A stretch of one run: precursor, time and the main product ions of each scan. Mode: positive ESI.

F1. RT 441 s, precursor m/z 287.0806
- 97.1186=22
- 143.1049=33
- 160.9748=37
- 168.8082=19
- 177.0022=1000
- 189.0563=37
- 199.2135=33
- 209.1828=22
- 217.1333=27
- 225.0906=38
- 226.1321=32
- 227.0022=51
- 228.8746=41
- 241.1611=38
- 242.0294=19
- 243.0393=43
- 244.1906=24
- 245.2261=35
- 255.1273=23
- 259.1379=62
- 269.0730=402
- 270.0481=71

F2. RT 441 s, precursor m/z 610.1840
- 143.0874=40
- 147.0643=58
- 149.0446=464
- 167.0550=74
- 169.0892=28
- 177.8585=28
- 221.0841=551
- 225.0435=42
- 239.0940=231
- 266.9991=106
- 281.0507=280
- 285.0089=932
- 299.0616=337
- 326.9680=43
- 344.9773=145
- 355.0694=1000
- 370.7947=29
- 382.9428=28
- 400.9844=233
- 415.0346=58
- 418.9945=102
- 460.9555=28

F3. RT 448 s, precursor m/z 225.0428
- 105.0660=86
- 123.0868=74
- 125.1415=30
- 143.1065=27
- 149.1095=53
- 151.0551=99
- 153.1852=48
- 155.0921=44
- 161.0453=52
- 165.1215=126
- 168.8854=31
- 179.1024=108
- 180.9807=42
- 182.1282=35
- 183.0966=103
- 189.0989=222
- 192.9700=32
- 197.1934=49
- 201.0464=46
- 207.1259=1000
- 208.0831=34
- 209.0044=798

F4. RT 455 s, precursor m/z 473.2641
- 195.1002=79
- 269.1367=52
- 310.8062=73
- 357.2210=63
- 385.8529=51
- 388.2807=66
- 397.0674=172
- 411.1718=60
- 413.0415=438
- 414.2198=95
- 415.0031=327
- 417.1818=174
- 425.0987=95
- 428.8494=179
- 437.4037=142
- 438.1806=110
- 441.3481=104
- 446.9427=55
- 450.3476=81
- 455.1219=1000
- 456.0363=137
- 464.8048=185

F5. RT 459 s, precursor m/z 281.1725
- 105.0654=97
- 121.1003=28
- 141.0512=22
- 151.1417=22
- 169.0520=53
- 175.1176=25
- 183.2159=35
- 197.2052=25
- 207.1624=23
- 221.1439=84
- 222.1637=47
- 223.0001=82
- 227.2769=29
- 235.2056=79
- 236.2014=28
- 237.0008=78
- 239.2118=50
- 239.9178=118
- 245.2079=195
- 253.3036=65
- 263.1328=1000
- 263.9638=114

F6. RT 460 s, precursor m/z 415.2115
- 119.0396=1000
- 127.0387=110
- 133.0500=87
- 159.0384=37
- 227.0726=37
- 249.0655=33
- 277.1256=81
- 279.0619=303
- 293.0859=70
- 295.0886=444
- 326.9846=60
- 341.1824=35
- 354.8506=79
- 357.1121=74
- 370.8051=42
- 371.7473=37
- 374.0208=38
- 380.1379=33
- 383.1645=40
- 397.1229=541
- 398.0436=81
- 406.2652=31

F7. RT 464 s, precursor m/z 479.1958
- 313.0828=19
- 367.1046=14
- 369.1867=201
- 417.0240=10
- 418.8330=19
- 423.1109=1000
- 424.1199=24
- 449.2479=80
- 461.0250=58
- 462.0573=13

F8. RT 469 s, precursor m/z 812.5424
- 207.8896=603
- 354.2018=42
- 361.2436=41
- 482.2788=35
- 554.0373=40
- 605.6222=554
- 627.6204=576
- 628.4468=37
- 634.7191=44
- 644.9576=42
- 692.5114=42
- 708.2786=29
- 714.6525=449
- 725.5804=1000
- 740.5428=31
- 741.7959=37
- 753.6180=44
- 768.9712=44
- 777.0044=32
- 790.9191=51
- 794.3263=68
- 807.1185=37

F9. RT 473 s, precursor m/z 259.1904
- 105.0790=42
- 147.0629=654
- 149.0980=37
- 152.0953=71
- 159.1035=31
- 175.0779=125
- 185.1342=52
- 198.9389=196
- 200.1098=38
- 200.9246=161
- 203.1314=68
- 213.1576=86
- 215.0568=55
- 215.8503=396
- 217.0340=270
- 217.9015=488
- 224.0919=136
- 227.1855=221
- 229.0717=28
- 231.1424=150
- 241.1766=1000
- 242.1190=129

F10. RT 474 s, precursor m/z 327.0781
- 104.9635=294
- 174.9889=94
- 185.1057=17
- 205.0813=159
- 207.0780=56
- 221.2231=17
- 223.0720=195
- 233.0048=16
- 237.1605=15
- 250.9346=1000
- 253.2162=61
- 256.2488=17
- 267.1378=47
- 281.2648=17
- 283.2545=18
- 285.1657=19
- 285.8995=16
- 291.1303=32
- 295.2303=20
- 299.3554=17
- 309.1096=323
- 310.0702=26

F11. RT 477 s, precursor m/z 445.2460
- 253.1075=41
- 297.1019=35
- 303.0484=50
- 305.0179=43
- 308.3235=36
- 325.2120=47
- 341.2443=80
- 361.1080=54
- 375.4392=46
- 382.9976=51
- 385.0726=112
- 386.3640=84
- 387.4788=36
- 389.1713=65
- 390.8019=59
- 400.8574=50
- 401.8121=74
- 409.0682=117
- 427.0505=590
- 428.0348=232
- 429.0815=1000
- 436.7560=80

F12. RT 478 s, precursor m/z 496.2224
- 210.9913=78
- 357.1945=60
- 370.1989=234
- 384.2164=38
- 405.3850=44
- 410.7891=44
- 411.8085=45
- 425.7780=40
- 434.8990=62
- 436.0139=133
- 436.9267=38
- 439.2230=220
- 440.1102=1000
- 441.2523=50
- 452.0867=70
- 460.1008=74
- 461.1165=84
- 466.3336=65
- 478.0641=489
- 479.1685=688
- 481.1121=45
- 487.4792=211

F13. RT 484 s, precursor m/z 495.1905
- 211.0035=36
- 313.1990=16
- 369.1698=147
- 433.0101=10
- 434.9027=12
- 439.1208=1000
- 440.3005=12
- 463.2109=13
- 465.2452=47
- 477.0032=38
- 478.1319=10

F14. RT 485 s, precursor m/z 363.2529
- 99.0275=252
- 148.9381=177
- 241.1681=27
- 247.0109=1000
- 262.9794=20
- 265.0949=190
- 273.2436=14
- 280.9619=17
- 287.1052=30
- 303.0155=72
- 304.0615=18
- 304.9717=31
- 317.3111=17
- 318.6628=38
- 321.2092=16
- 321.8863=17
- 327.1812=35
- 328.2721=25
- 335.1753=24
- 345.0469=243
- 345.8901=75
- 346.7040=20

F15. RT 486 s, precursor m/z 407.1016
- 215.1009=12
- 260.1417=10
- 275.0927=12
- 287.0881=19
- 293.2598=18
- 311.8932=11
- 319.2769=10
- 336.6711=13
- 347.1481=40
- 350.9943=1000
- 351.9685=46
- 360.3084=15
- 361.4431=19
- 363.0316=11
- 364.8744=27
- 372.0583=13
- 374.1596=11
- 389.2287=133
- 390.1583=29
- 398.1791=10

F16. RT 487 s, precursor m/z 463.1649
- 147.1166=35
- 177.0308=24
- 179.0466=20
- 239.0463=13
- 275.0078=269
- 351.0392=323
- 407.1016=1000
- 463.1634=249

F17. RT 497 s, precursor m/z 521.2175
- 346.0595=110
- 403.0767=124
- 431.2501=105
- 445.7748=151
- 457.7288=142
- 458.9320=128
- 460.8126=592
- 462.0023=183
- 463.1516=311
- 465.1960=603
- 475.0538=103
- 477.1843=282
- 478.0304=116
- 479.7583=134
- 485.1045=310
- 489.2028=223
- 490.2738=122
- 503.1270=1000
- 503.7341=435
- 504.3624=724
- 512.3870=140
- 512.9957=143

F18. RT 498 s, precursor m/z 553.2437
- 351.1964=30
- 371.8784=53
- 446.2374=25
- 451.1360=47
- 467.9323=30
- 477.2591=41
- 480.3782=47
- 490.9664=59
- 492.3918=96
- 493.1145=55
- 493.8106=28
- 495.3020=1000
- 507.5378=49
- 508.7826=94
- 509.7799=70
- 512.0776=44
- 517.1739=28
- 521.8320=58
- 534.4537=88
- 535.4015=281
- 536.2541=72
- 537.3860=28

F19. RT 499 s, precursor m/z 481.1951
- 111.0203=49
- 163.0525=47
- 179.0459=33
- 181.0257=126
- 182.0290=59
- 183.0298=39
- 215.1104=26
- 265.1953=27
- 283.1091=28
- 284.1152=32
- 285.1143=45
- 313.1207=71
- 314.1237=88
- 315.1246=157
- 369.1828=106
- 370.1839=64
- 371.1878=551
- 424.1366=194
- 425.1388=591
- 426.2310=25
- 453.7881=23
- 481.2013=1000

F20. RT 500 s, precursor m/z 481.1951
- 179.1931=17
- 339.1661=17
- 363.0236=20
- 369.3980=44
- 370.2550=52
- 371.1596=119
- 378.8716=14
- 418.9427=11
- 421.2800=54
- 423.2265=109
- 424.1602=532
- 425.1394=618
- 426.0463=15
- 438.7278=11
- 439.9893=23
- 445.1227=15
- 449.2903=24
- 463.2069=172
- 464.1578=1000
- 472.5270=19
- 481.1915=220

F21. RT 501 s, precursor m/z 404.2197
- 249.1032=90
- 270.2902=92
- 283.1615=87
- 301.9831=209
- 306.0863=70
- 313.1285=141
- 318.8912=101
- 329.2053=137
- 341.3659=119
- 343.9104=376
- 345.0724=102
- 346.0631=123
- 354.3903=79
- 359.2041=130
- 360.2781=244
- 361.0792=194
- 362.8097=71
- 368.2493=233
- 382.9365=93
- 386.0517=1000
- 387.0848=668
- 387.7266=67

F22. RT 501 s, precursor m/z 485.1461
- 90.0790=14
- 96.8965=16
- 110.9977=16
- 119.0555=13
- 178.9938=14
- 277.3203=16
- 279.3307=13
- 296.8129=17
- 343.0970=22
- 344.0719=14
- 361.1083=27
- 376.7363=19
- 389.3757=15
- 411.8998=15
- 428.4282=15
- 443.1487=44
- 462.8238=17
- 485.1447=1000

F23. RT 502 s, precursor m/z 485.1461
- 227.1119=42
- 267.1833=50
- 317.0806=50
- 341.8323=48
- 344.9025=74
- 408.9910=142
- 425.0217=448
- 426.0905=195
- 427.2387=225
- 428.2569=43
- 429.2953=174
- 441.1904=221
- 442.9265=135
- 444.1349=107
- 448.5118=70
- 449.3631=55
- 453.2042=106
- 466.6720=432
- 467.4174=1000
- 468.4707=314
- 476.1504=161
- 477.5029=84

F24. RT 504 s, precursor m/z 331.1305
- 83.1114=78
- 108.0312=40
- 174.9777=651
- 176.9723=73
- 203.0617=53
- 227.0573=80
- 228.2752=33
- 231.0310=510
- 243.1823=32
- 252.9895=477
- 254.9709=224
- 269.2090=31
- 271.1508=153
- 275.0663=1000
- 285.1986=55
- 286.2077=42
- 287.0946=44
- 289.1334=61
- 295.0951=84
- 299.2953=127
- 313.0946=506
- 314.1695=56

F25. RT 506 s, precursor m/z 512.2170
- 184.1222=89
- 314.3148=31
- 351.1832=59
- 372.3578=39
- 392.4642=38
- 397.3901=48
- 408.8107=49
- 425.1670=61
- 439.8589=35
- 449.1440=119
- 450.0604=30
- 451.9870=102
- 452.8537=65
- 465.2042=48
- 466.4271=49
- 467.5539=46
- 468.8186=61
- 477.2795=44
- 481.8506=34
- 494.2905=627
- 495.2831=1000
- 503.6801=161

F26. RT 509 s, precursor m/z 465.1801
- 117.0098=74
- 147.0203=26
- 179.0464=34
- 181.0255=61
- 231.0767=24
- 275.0096=27
- 276.0102=28
- 277.0137=43
- 313.1196=51
- 321.0281=77
- 331.1299=1000
- 347.0801=22
- 352.0445=30
- 353.0460=49
- 369.1817=170
- 377.0907=439
- 387.1923=577
- 408.1040=70
- 409.1085=298
- 433.1533=938
- 447.1679=40
- 465.1758=221

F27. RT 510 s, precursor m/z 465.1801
- 331.1562=62
- 377.2055=17
- 387.2052=669
- 403.0478=10
- 405.0899=27
- 407.2111=14
- 408.2188=94
- 409.1164=568
- 424.1364=17
- 429.2381=11
- 433.1559=1000
- 446.7313=29
- 447.4816=45
- 448.2877=52

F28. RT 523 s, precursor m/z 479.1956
- 313.0436=19
- 369.1409=208
- 370.1304=12
- 423.1035=1000
- 424.1353=57

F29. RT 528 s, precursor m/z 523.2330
- 376.9904=32
- 379.2007=33
- 383.1255=37
- 385.3668=188
- 435.8630=27
- 439.0237=66
- 445.2676=29
- 446.9218=49
- 458.0508=55
- 463.1385=859
- 464.1634=108
- 465.2993=305
- 474.1674=37
- 478.7011=78
- 479.7335=93
- 481.9998=80
- 488.1265=52
- 504.4985=63
- 505.1642=1000
- 506.1049=274
- 507.1367=39
- 514.5093=90

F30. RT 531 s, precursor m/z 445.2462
- 231.1012=55
- 259.1469=37
- 301.1458=50
- 326.7908=47
- 341.1627=57
- 349.2214=58
- 351.2250=35
- 355.0451=82
- 359.8815=52
- 369.0962=43
- 374.2998=78
- 385.0903=232
- 401.2814=107
- 402.7529=35
- 404.0215=34
- 404.8163=65
- 409.1913=47
- 413.1904=65
- 427.1171=224
- 428.0341=328
- 429.1771=1000
- 436.4804=170

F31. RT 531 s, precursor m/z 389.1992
- 175.0152=33
- 176.0190=20
- 177.0197=19
- 232.0813=21
- 233.0828=24
- 276.0714=20
- 277.0731=28
- 331.1305=26
- 332.1334=300
- 333.1357=1000
- 389.1983=265

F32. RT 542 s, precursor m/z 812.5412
- 207.9234=680
- 314.9257=46
- 329.1808=47
- 352.9798=52
- 558.0345=40
- 569.4085=40
- 605.5797=898
- 606.3487=34
- 627.5150=682
- 652.0322=63
- 652.7540=46
- 691.7626=37
- 714.7144=540
- 725.5745=1000
- 732.4611=85
- 735.8411=43
- 744.0143=97
- 783.8214=34
- 788.8505=40
- 791.2896=74
- 794.1809=103
- 795.2150=47

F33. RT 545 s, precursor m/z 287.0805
- 157.0343=12
- 159.0768=16
- 173.0379=13
- 175.1718=10
- 177.0059=1000
- 177.9885=27
- 187.0096=25
- 189.0148=23
- 213.0103=11
- 224.9862=36
- 229.0498=27
- 231.1030=39
- 241.2176=18
- 243.0894=61
- 245.1726=62
- 251.1894=27
- 259.2572=25
- 269.1545=250
- 270.1838=72
- 278.3117=28

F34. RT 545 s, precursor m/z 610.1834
- 114.0697=15
- 123.0582=12
- 128.1068=33
- 146.1175=20
- 149.0444=146
- 167.0543=23
- 217.9780=13
- 221.0838=269
- 225.0432=28
- 239.0943=104
- 263.3089=12
- 266.9980=47
- 281.0506=116
- 285.0092=252
- 299.0607=156
- 344.9747=44
- 355.0694=1000
- 373.0806=21
- 400.9835=106
- 415.0357=91
- 418.9937=46
- 429.0883=13

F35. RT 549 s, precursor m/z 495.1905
- 313.1529=11
- 369.1688=141
- 383.2043=17
- 434.9814=15
- 437.0849=16
- 439.1351=1000
- 440.2631=24
- 450.9198=18
- 477.1002=54
- 478.2041=36

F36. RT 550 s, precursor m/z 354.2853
- 103.0459=1000
- 175.0751=827
- 234.1253=27
- 236.1944=13
- 267.0461=36
- 294.1128=15
- 295.1084=22
- 296.1042=21
- 309.9498=37
- 318.3253=12
- 336.1777=121
- 337.2293=630

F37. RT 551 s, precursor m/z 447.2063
- 85.1137=11
- 99.1340=15
- 141.1291=61
- 289.1735=75
- 297.1070=34
- 307.0885=46
- 335.1327=44
- 353.1677=677
- 389.1241=11
- 391.1110=1000
- 429.0657=53
- 431.1967=18
- 447.2090=802

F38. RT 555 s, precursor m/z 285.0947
- 123.0864=84
- 167.1942=104
- 175.0917=132
- 185.0431=88
- 187.0780=271
- 211.0764=205
- 212.9438=106
- 215.2108=84
- 223.0647=220
- 225.2790=85
- 226.1693=100
- 226.9237=193
- 229.1958=230
- 237.2110=192
- 239.2297=250
- 241.1861=312
- 243.0375=631
- 249.2768=273
- 253.1290=149
- 257.1430=181
- 267.0875=1000
- 267.9675=161

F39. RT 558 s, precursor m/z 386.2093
- 248.0009=11
- 297.2722=55
- 323.8937=19
- 324.8881=13
- 326.0711=50
- 327.1030=29
- 328.0303=19
- 341.0518=14
- 341.8990=20
- 342.8121=14
- 343.9225=11
- 345.0628=39
- 350.2169=12
- 354.2327=23
- 368.1989=198
- 369.1471=1000
- 377.2801=13

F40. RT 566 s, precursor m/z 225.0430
- 97.0979=22
- 105.0615=1000
- 109.1263=42
- 125.1455=28
- 139.0827=37
- 151.1833=40
- 155.1372=48
- 163.1994=28
- 165.1671=38
- 167.1330=31
- 168.1244=39
- 182.2164=47
- 183.1402=103
- 183.9437=32
- 189.1722=130
- 193.2076=35
- 197.1624=115
- 207.1181=848
- 208.1959=67
- 209.0554=934
- 210.0129=53
- 211.1318=35

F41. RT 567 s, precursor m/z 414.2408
- 175.1212=12
- 255.1643=19
- 256.2487=36
- 270.2238=24
- 275.0618=13
- 286.2027=14
- 301.1548=17
- 313.1551=35
- 325.1770=19
- 337.2888=19
- 351.8949=12
- 353.9659=41
- 355.0751=13
- 367.2411=11
- 369.1655=1000
- 370.0368=50
- 372.9277=27
- 396.1552=149
- 396.8220=30
- 397.4469=50
- 405.3043=22
- 408.3729=13

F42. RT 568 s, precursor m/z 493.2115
- 313.0692=14
- 339.0693=13
- 353.1512=16
- 369.2287=269
- 393.3623=13
- 413.1013=18
- 416.9939=16
- 431.1229=22
- 433.0515=60
- 433.9431=39
- 434.9572=40
- 437.1169=1000
- 438.0262=33
- 447.4143=20
- 448.5052=64
- 451.1971=55
- 457.0216=50
- 458.0547=19
- 465.2858=15
- 475.0803=127
- 476.0020=56
- 484.8721=45

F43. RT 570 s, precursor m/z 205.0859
- 109.0989=91
- 121.0131=144
- 122.9964=55
- 133.0692=141
- 134.9939=58
- 143.9626=230
- 145.0903=214
- 145.9392=98
- 146.8870=379
- 149.0319=789
- 158.9884=178
- 161.1344=217
- 163.0600=103
- 163.9759=1000
- 177.1908=90
- 187.1580=602

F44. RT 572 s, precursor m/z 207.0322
- 91.0300=110
- 105.0079=34
- 108.1315=69
- 117.0034=23
- 129.0773=507
- 133.1528=84
- 134.8546=18
- 137.0737=296
- 146.9186=85
- 147.8699=31
- 149.1021=59
- 151.1410=162
- 163.1552=75
- 165.1186=185
- 165.9931=122
- 174.8218=115
- 179.1251=95
- 180.1317=49
- 189.1594=1000
- 193.0558=56
- 203.0601=84
- 204.0676=294

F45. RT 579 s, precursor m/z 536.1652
- 106.8831=19
- 147.0662=50
- 149.0445=736
- 167.0550=132
- 184.0730=51
- 221.0839=134
- 223.0630=81
- 225.0427=70
- 239.0939=57
- 281.0504=827
- 299.0610=1000
- 326.9673=79
- 327.1742=18
- 341.0168=73
- 341.7100=18
- 344.9755=364
- 359.0268=138
- 415.0347=174

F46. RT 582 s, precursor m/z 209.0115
- 99.0697=67
- 121.0894=22
- 125.1172=56
- 131.0655=199
- 135.0487=51
- 137.1672=23
- 139.0518=18
- 149.0812=199
- 150.0773=35
- 151.0593=127
- 153.1173=212
- 163.1739=189
- 165.1261=84
- 167.0825=46
- 167.9603=52
- 173.0983=78
- 177.1421=33
- 181.1873=100
- 190.1885=27
- 191.1902=1000
- 192.8533=270
- 195.1930=41

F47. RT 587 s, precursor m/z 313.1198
- 83.0418=274
- 91.0821=29
- 129.0157=39
- 149.0126=40
- 174.9888=210
- 183.0157=70
- 193.0319=184
- 201.0743=21
- 205.0501=288
- 207.1702=57
- 227.0397=51
- 231.0425=46
- 235.2096=22
- 239.0933=79
- 241.1382=21
- 243.0883=21
- 257.0356=1000
- 267.3174=33
- 268.9112=23
- 271.0866=37
- 283.1194=37
- 295.1769=202

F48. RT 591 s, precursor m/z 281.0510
- 105.0788=123
- 127.1165=26
- 141.1229=22
- 161.1699=52
- 163.2072=34
- 165.0574=36
- 175.1754=25
- 181.0927=57
- 195.2243=54
- 197.2457=60
- 201.2413=51
- 221.1365=117
- 222.0828=74
- 222.9578=67
- 235.2506=46
- 236.9265=113
- 239.7258=138
- 240.9233=36
- 245.2607=141
- 246.1662=45
- 263.1248=1000
- 264.2665=34

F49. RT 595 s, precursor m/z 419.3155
- 85.1153=113
- 127.0863=510
- 148.9734=112
- 265.2390=39
- 275.0746=1000
- 293.1555=425
- 342.8271=24
- 347.2681=21
- 357.2861=30
- 360.9419=61
- 363.3975=23
- 374.9870=40
- 375.8466=41
- 377.1027=21
- 378.0433=25
- 378.7859=68
- 383.1296=26
- 390.2804=29
- 391.1005=25
- 401.2987=322
- 402.2103=121
- 410.7564=33

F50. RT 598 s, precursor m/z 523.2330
- 318.9579=23
- 338.1793=37
- 425.2169=31
- 446.7330=22
- 450.0398=25
- 458.3646=26
- 460.1592=23
- 463.0254=87
- 465.0912=274
- 467.5256=31
- 475.1202=32
- 478.7908=79
- 479.7079=35
- 481.0912=52
- 481.9215=36
- 487.2032=35
- 504.4816=107
- 505.1434=1000
- 506.0467=256
- 511.5210=25
- 512.1322=34
- 514.3752=27

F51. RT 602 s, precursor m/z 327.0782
- 105.0614=114
- 129.1053=36
- 133.0532=66
- 175.0265=125
- 205.1242=48
- 207.1057=511
- 223.1482=174
- 227.2018=38
- 233.1822=38
- 249.0540=85
- 251.0013=1000
- 253.2360=253
- 267.1638=231
- 281.1799=124
- 283.0839=37
- 285.1005=40
- 291.1025=44
- 295.2659=70
- 297.1234=53
- 299.1606=50
- 308.2919=59
- 309.1394=356

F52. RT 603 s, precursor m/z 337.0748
- 109.0076=64
- 149.0622=78
- 195.1783=76
- 205.1101=72
- 238.0538=69
- 239.2760=59
- 263.0583=116
- 267.3179=88
- 274.9683=70
- 276.9614=343
- 277.9067=64
- 279.1399=154
- 281.0581=159
- 283.2982=54
- 291.0086=87
- 292.9293=164
- 294.2227=70
- 295.2596=113
- 296.0664=74
- 309.2468=82
- 319.3039=1000
- 320.2047=70

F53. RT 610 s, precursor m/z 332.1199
- 98.9838=70
- 108.0448=60
- 136.8543=47
- 175.0158=53
- 209.0956=73
- 210.0987=382
- 211.1019=539
- 212.1041=348
- 248.1998=250
- 263.2179=43
- 290.2475=1000
- 306.1938=40
- 314.9267=39
- 325.0310=42

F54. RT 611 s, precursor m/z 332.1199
- 142.1527=51
- 175.1150=53
- 185.2194=55
- 206.1592=55
- 209.0887=276
- 210.0673=480
- 211.0830=791
- 212.1369=584
- 227.1483=35
- 251.2280=38
- 252.0090=44
- 253.1361=87
- 253.9544=60
- 260.0713=87
- 274.2140=41
- 276.0654=39
- 287.9166=138
- 290.2611=1000
- 296.1034=60
- 297.1283=71
- 314.1284=569
- 315.0299=332

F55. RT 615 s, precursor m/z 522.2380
- 201.0826=43
- 281.3469=32
- 337.3351=301
- 387.9431=31
- 445.8885=42
- 448.0472=37
- 449.1304=905
- 450.3089=59
- 460.7433=36
- 461.9600=110
- 463.0918=87
- 464.2527=66
- 466.1869=162
- 477.8368=54
- 481.0264=43
- 486.5688=56
- 492.4666=39
- 504.1787=570
- 505.1747=1000
- 506.1560=32
- 511.0574=30
- 514.0424=32

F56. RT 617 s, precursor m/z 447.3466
- 141.1440=716
- 148.9216=68
- 236.7920=70
- 280.0124=56
- 289.1057=1000
- 307.2027=496
- 311.3053=83
- 317.1158=53
- 353.2604=85
- 371.0224=80
- 386.3965=68
- 387.1333=96
- 389.0855=78
- 391.1841=322
- 403.1876=139
- 404.0441=57
- 405.2614=145
- 411.0403=63
- 429.1420=354
- 430.0201=513
- 431.1150=644
- 438.4408=71

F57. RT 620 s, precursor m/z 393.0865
- 148.9519=21
- 150.0208=44
- 151.0262=25
- 155.0894=26
- 204.9846=15
- 249.2454=14
- 253.1208=23
- 262.8770=15
- 280.1519=49
- 281.1798=55
- 292.2460=14
- 300.8029=14
- 332.0036=15
- 333.0008=30
- 336.9729=1000
- 338.0324=51
- 349.0546=52
- 361.3006=25
- 365.0678=15
- 370.1356=15
- 375.0045=206
- 376.1583=37

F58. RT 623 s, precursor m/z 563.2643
- 339.3297=572
- 363.0505=125
- 399.2539=128
- 416.2376=202
- 447.1114=126
- 465.3150=170
- 482.9077=105
- 485.5391=143
- 498.8194=105
- 500.1643=131
- 502.8813=425
- 503.9926=303
- 507.2763=367
- 518.7631=283
- 519.8232=151
- 527.0834=150
- 545.1241=1000
- 546.1833=939
- 547.2185=191
- 552.4264=229
- 554.2403=175
- 555.7402=178

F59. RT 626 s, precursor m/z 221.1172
- 91.0636=65
- 105.1351=149
- 117.1338=47
- 119.0362=88
- 121.0860=28
- 135.0980=25
- 143.0864=319
- 147.1063=37
- 161.0708=194
- 163.1726=73
- 165.0393=518
- 173.0877=20
- 175.0622=215
- 177.0522=13
- 179.1276=93
- 179.9893=103
- 193.1126=184
- 197.0908=56
- 203.1028=1000
- 204.2149=89
- 219.0016=23

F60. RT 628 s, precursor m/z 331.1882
- 117.0286=46
- 176.9767=40
- 190.9946=33
- 202.9955=142
- 209.0905=110
- 210.0096=199
- 211.1029=205
- 247.1461=42
- 252.9562=307
- 254.9799=181
- 270.3070=63
- 271.2530=415
- 273.0702=43
- 275.0159=332
- 285.2051=81
- 295.1907=55
- 296.2162=37
- 299.1743=59
- 301.3394=45
- 303.0728=39
- 313.1547=1000
- 314.2152=80

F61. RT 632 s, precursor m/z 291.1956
- 151.1689=44
- 161.1480=22
- 179.0976=31
- 183.1234=11
- 201.1175=41
- 203.0316=90
- 217.2052=31
- 221.1596=16
- 230.1562=10
- 231.1415=26
- 232.1092=16
- 233.1700=14
- 235.1246=81
- 245.1943=25
- 247.1079=21
- 249.1752=1000
- 255.1878=10
- 259.1851=151
- 273.1349=106
- 274.0540=27

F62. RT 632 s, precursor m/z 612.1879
- 127.9153=77
- 149.0447=284
- 167.0554=85
- 221.0838=303
- 223.0801=171
- 239.0903=137
- 281.0495=166
- 283.0461=121
- 285.0094=236
- 287.0051=177
- 299.0600=230
- 301.0590=130
- 331.0244=71
- 355.0687=510
- 356.0692=438
- 357.0672=1000
- 402.9817=136
- 417.0350=164
- 420.9968=122
- 520.7882=67
- 576.1027=77
- 586.8960=83

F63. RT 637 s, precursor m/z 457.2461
- 157.1675=119
- 257.1960=105
- 261.2734=88
- 355.1430=100
- 357.3327=124
- 358.9290=91
- 369.0316=93
- 371.1309=696
- 382.0004=81
- 393.1390=95
- 396.4159=146
- 397.1846=517
- 399.2170=500
- 401.0981=82
- 411.3724=97
- 413.1450=388
- 414.1041=102
- 416.0004=239
- 425.1450=123
- 439.2059=1000
- 440.2646=541
- 441.0321=123

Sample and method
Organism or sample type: Homo sapiens
Mass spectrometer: LTQ Orbitrap Velos
Material: cultured lung cells, lipid extract
Time: 7 h
Extract: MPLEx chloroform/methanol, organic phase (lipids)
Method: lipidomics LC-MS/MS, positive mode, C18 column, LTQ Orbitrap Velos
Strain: Calu-3
Treatment: pandemic H1N1 influenza virus (Cal04)
Data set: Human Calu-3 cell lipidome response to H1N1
